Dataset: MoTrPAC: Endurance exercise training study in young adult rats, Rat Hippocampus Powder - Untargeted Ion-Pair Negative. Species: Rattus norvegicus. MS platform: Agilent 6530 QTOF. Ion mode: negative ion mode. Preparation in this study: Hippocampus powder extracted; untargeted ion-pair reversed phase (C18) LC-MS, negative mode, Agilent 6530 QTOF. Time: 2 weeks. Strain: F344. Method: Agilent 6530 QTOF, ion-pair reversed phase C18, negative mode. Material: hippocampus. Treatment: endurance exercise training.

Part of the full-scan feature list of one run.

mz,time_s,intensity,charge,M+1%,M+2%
619.288,885,1.8e5,1,33,8
701.292,885,1.4e4,1,39,7
789.243,885,1.2e4,1,36,15
569.271,886,2.1e4,1,28,-
653.246,886,1.6e4,1,31,7
675.227,886,6.3e3,1,38,-
531.233,889,1.4e4,-,-,-
808.538,889,6.3e3,1,75,36
325.160,890,1.3e5,1,30,6
524.239,890,8.0e4,1,27,7
589.345,890,2.7e4,1,33,13
609.211,890,1.7e4,-,-,-
694.182,890,7.5e3,-,-,-
606.236,890,7.5e3,-,-,-
407.158,890,5.8e3,1,24,-
61.985,891,6.5e4,-,-,-
500.241,891,3.6e4,1,30,8
410.132,891,1.6e4,1,24,-
293.157,891,7.2e3,-,-,-
603.305,892,1.2e4,-,-,-
585.213,892,9.0e3,1,26,-
495.103,892,7.3e3,1,27,-
868.455,892,6.4e3,1,53,-
580.074,893,6.2e3,-,-,-
665.045,893,5.9e3,1,30,-
972.299,895,1.1e4,1,45,18
850.406,895,5.3e3,-,-,-
610.214,896,5.7e3,1,25,-
779.153,896,5.4e3,1,36,-
979.943,898,1.9e4,-,-,-
629.274,898,1.7e4,1,36,11
626.300,898,1.5e4,1,36,12
483.238,898,7.7e3,1,41,-
606.278,899,1.4e4,-,-,-
1052.259,899,7.2e3,1,43,-
603.352,901,9.1e3,1,27,-
572.303,902,5.3e3,1,33,-
509.289,903,3.6e4,1,25,-
594.268,903,6.7e3,1,31,-
339.200,904,4.7e4,1,21,6
597.305,904,1.6e4,-,-,-
124.985,904,1.2e4,-,-,-
603.404,904,9.4e3,1,39,-
424.178,904,7.0e3,-,-,-
61.989,905,9.3e4,-,-,-
699.291,905,3.6e4,-,-,-
483.274,905,7.4e3,1,46,-
555.306,908,1.5e4,1,26,-
255.233,913,5.9e3,1,25,-
524.319,914,8.5e3,1,32,-
838.269,914,8.0e3,1,37,-
546.302,914,5.5e3,1,22,-
583.336,915,7.3e4,1,29,6
580.362,915,4.9e4,1,32,9
668.314,915,1.4e4,1,25,9
544.327,915,1.3e4,1,37,-
753.292,915,8.4e3,1,37,-
923.246,915,5.7e3,1,33,13
665.340,915,5.5e3,-,-,-
528.310,916,9.8e3,1,41,-
299.202,916,6.0e3,1,20,-
452.278,917,1.8e4,1,22,-
1078.669,918,8.7e3,1,55,23
59.015,918,6.4e3,-,-,-
557.322,919,2.3e5,1,27,6
554.347,919,2.0e5,1,29,6
1052.654,919,3.0e4,1,49,18
642.299,919,2.4e4,1,29,9
636.350,919,1.9e4,1,36,9
639.325,919,1.6e4,1,35,8
437.291,919,1.3e4,1,32,-
1049.678,919,7.0e3,1,65,26
812.254,920,1.7e4,1,34,12
1137.632,920,1.3e4,1,60,22
727.277,920,1.2e4,1,33,8
982.209,920,8.3e3,1,35,15
146.966,921,3.2e4,-,-,-
1067.185,921,6.0e3,1,35,18
897.231,922,1.2e4,1,31,10
550.335,922,5.3e3,1,42,-
478.294,924,2.2e4,1,26,-
563.272,924,5.8e3,1,28,-
583.337,926,8.5e4,1,30,8
580.362,926,6.0e4,1,32,8
923.247,926,9.7e3,1,30,8
665.341,926,7.2e3,1,32,-
662.366,926,5.9e3,1,39,-
668.314,927,1.3e4,1,32,10
838.269,927,1.0e4,1,36,11
753.292,927,8.3e3,1,36,-
1008.224,927,6.1e3,1,38,16
412.210,928,1.4e4,1,28,-
848.581,928,7.3e3,1,41,21
327.233,929,4.6e4,1,26,4
409.236,929,1.0e4,1,29,-
599.321,930,2.7e4,1,32,7
640.347,931,6.3e3,1,45,-
684.298,931,6.3e3,1,27,-
436.284,932,1.0e4,-,-,-
473.283,934,5.2e4,1,32,6
